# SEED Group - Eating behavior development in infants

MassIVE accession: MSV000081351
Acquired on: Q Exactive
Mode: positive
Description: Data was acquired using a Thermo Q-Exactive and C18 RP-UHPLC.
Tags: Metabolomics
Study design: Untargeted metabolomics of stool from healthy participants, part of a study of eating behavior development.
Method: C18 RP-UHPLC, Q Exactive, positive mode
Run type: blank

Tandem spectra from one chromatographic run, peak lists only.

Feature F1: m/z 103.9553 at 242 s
59.080 26
62.930 999
64.016 408

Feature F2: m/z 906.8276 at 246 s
90.977 297
158.964 445
226.952 999
238.857 28
362.927 168
430.914 105
501.464 33

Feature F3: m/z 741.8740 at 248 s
59.050 48
61.997 27
62.982 34
90.977 464
129.988 839
150.133 32
158.964 541
197.975 276
226.952 754
265.962 999
362.781 34
362.927 59
401.937 58
516.819 30
664.465 35

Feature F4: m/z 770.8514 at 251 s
90.977 446
158.964 529
226.952 999
294.938 28
362.927 115
430.914 30

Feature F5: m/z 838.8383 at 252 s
59.049 36
90.977 418
145.827 21
158.964 469
226.952 999
227.955 28
294.940 30
300.260 20
362.927 194
430.914 109
456.179 22
592.628 24

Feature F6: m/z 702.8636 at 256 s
90.977 447
158.964 638
226.952 999
294.938 71
362.927 161

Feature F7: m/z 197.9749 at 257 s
62.982 978
90.977 121
129.988 999

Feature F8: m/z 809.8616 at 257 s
59.050 75
62.982 64
90.977 513
129.988 795
158.964 551
197.975 271
226.952 813
265.962 999
267.267 44
362.926 70
376.658 50
401.937 71
430.446 59
447.212 61
631.765 56
707.217 50
714.677 49

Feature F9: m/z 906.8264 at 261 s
81.872 35
90.977 364
158.964 443
166.004 35
226.952 999
274.874 32
362.927 147
430.914 75

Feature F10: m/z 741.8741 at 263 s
62.982 64
90.977 488
129.988 751
158.964 316
197.975 142
198.959 38
207.065 34
226.952 651
265.962 999
300.338 34
401.938 61

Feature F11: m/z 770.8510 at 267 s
90.977 491
158.964 577
226.952 999
227.956 23
294.939 29
362.926 150
430.913 77

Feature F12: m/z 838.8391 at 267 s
59.050 29
90.977 390
108.064 23
152.822 23
158.964 480
226.952 999
362.928 189
369.998 23
430.912 52

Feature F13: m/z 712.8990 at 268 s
52.002 54
54.933 62
57.031 68
57.033 61
62.982 81
90.977 251
129.988 999
158.964 104
172.129 67
197.975 146
236.986 96
265.962 606
304.972 285

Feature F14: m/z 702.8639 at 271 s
59.050 21
90.977 448
158.964 586
226.952 999
294.939 21
362.928 149
430.916 40

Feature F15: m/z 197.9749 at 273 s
62.982 832
85.998 21
90.977 86
129.988 999

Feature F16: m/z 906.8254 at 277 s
57.988 30
90.977 329
114.852 32
158.964 408
226.952 999
362.926 167
430.914 87
661.178 40

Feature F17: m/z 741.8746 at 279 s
62.982 31
90.977 354
129.988 677
158.964 349
180.846 33
197.974 191
226.952 618
242.157 32
250.022 29
265.962 999
362.926 115
401.938 68
526.953 32
728.950 32

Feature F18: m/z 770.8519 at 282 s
90.977 443
158.964 631
226.952 999
294.938 35
362.926 147
430.914 80

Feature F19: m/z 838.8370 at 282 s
59.050 22
75.045 22
84.923 20
90.977 339
158.964 469
200.786 23
226.952 999
294.939 33
362.928 150
430.915 122
455.507 21
627.925 23
815.485 25

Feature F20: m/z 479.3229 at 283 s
80.083 36
90.977 46
98.985 41
124.937 273
126.942 37
129.988 183
185.826 39
196.213 38
311.137 74
479.324 999

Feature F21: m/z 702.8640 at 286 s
90.977 483
158.964 521
226.952 999
294.938 46
362.927 148
430.914 32

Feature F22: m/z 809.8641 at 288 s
62.982 78
90.977 532
93.092 60
129.988 803
158.965 550
197.975 241
226.952 814
265.962 999
362.925 75
379.978 78
380.170 68
401.937 121
431.121 69
792.167 72

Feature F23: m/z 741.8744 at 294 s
62.982 56
88.112 31
90.977 493
129.988 860
131.871 37
158.964 481
197.975 204
226.952 756
265.962 999
326.385 42
333.949 41
362.928 48
401.938 48
446.840 43
730.876 36

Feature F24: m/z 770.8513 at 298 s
90.977 495
158.964 495
226.952 999
362.925 162
430.914 63

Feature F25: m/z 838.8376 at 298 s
90.977 405
158.964 612
226.952 999
233.203 25
292.041 32
294.937 30
362.927 190
409.400 31
430.915 92
499.857 31
513.346 27
609.013 29

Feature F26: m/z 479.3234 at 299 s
80.869 26
98.984 54
107.967 41
124.938 197
129.987 153
166.208 31
203.952 30
264.172 27
274.840 33
311.135 58
479.323 999

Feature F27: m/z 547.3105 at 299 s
54.981 27
60.983 26
89.047 32
124.937 140
129.988 137
216.203 36
236.061 35
311.138 47
479.324 999
480.327 127
483.344 36
508.799 33

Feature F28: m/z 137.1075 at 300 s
79.029 30
137.107 999

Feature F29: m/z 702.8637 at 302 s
90.977 483
158.964 535
226.952 999
294.938 45
362.927 126

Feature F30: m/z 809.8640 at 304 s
59.050 93
90.977 544
129.987 849
158.953 73
158.964 548
192.153 54
197.975 92
226.951 879
265.962 999
292.207 62
310.250 61
401.938 80

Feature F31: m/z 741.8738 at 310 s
62.982 95
90.977 512
99.100 36
104.016 39
123.018 36
129.988 981
158.964 516
197.975 63
226.952 709
265.962 999
526.113 44
526.615 49
529.104 56
552.084 47
620.512 51
649.025 44

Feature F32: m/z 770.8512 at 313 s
90.977 530
158.964 653
226.952 999
294.939 27
362.926 138
430.916 48

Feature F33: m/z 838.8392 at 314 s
90.977 344
158.964 474
226.952 999
294.937 38
362.928 124
430.913 115
664.526 25
670.135 20

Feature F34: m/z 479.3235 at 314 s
74.011 19
86.044 21
90.977 38
98.984 36
106.040 21
124.937 310
129.987 109
213.068 25
218.117 23
247.808 26
311.135 109
479.324 999

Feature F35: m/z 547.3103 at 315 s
55.942 27
59.935 26
80.091 28
107.967 32
114.085 33
124.938 122
129.987 61
213.083 34
218.863 35
311.135 47
357.072 32
479.323 999
480.327 133

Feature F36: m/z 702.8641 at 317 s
90.977 501
158.964 538
226.952 999
294.938 68
362.927 138

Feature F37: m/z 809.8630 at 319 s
90.977 503
91.928 67
97.045 46
129.987 783
158.965 363
160.822 49
197.975 244
205.223 65
226.951 843
251.867 66
265.963 999
357.332 55
362.927 80
377.321 64
401.936 96
576.782 63
661.758 60
787.536 62
793.202 65

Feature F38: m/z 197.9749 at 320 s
62.982 999
90.977 93
129.988 956

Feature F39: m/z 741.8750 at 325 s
62.982 66
90.977 422
129.988 786
156.012 37
158.964 529
197.975 220
198.956 36
226.952 794
253.007 30
265.962 999
340.040 29
362.925 55
397.847 35
401.938 117
406.390 30
575.308 37

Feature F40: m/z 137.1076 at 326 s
51.954 22
66.096 28
91.926 45
96.081 44
137.107 999
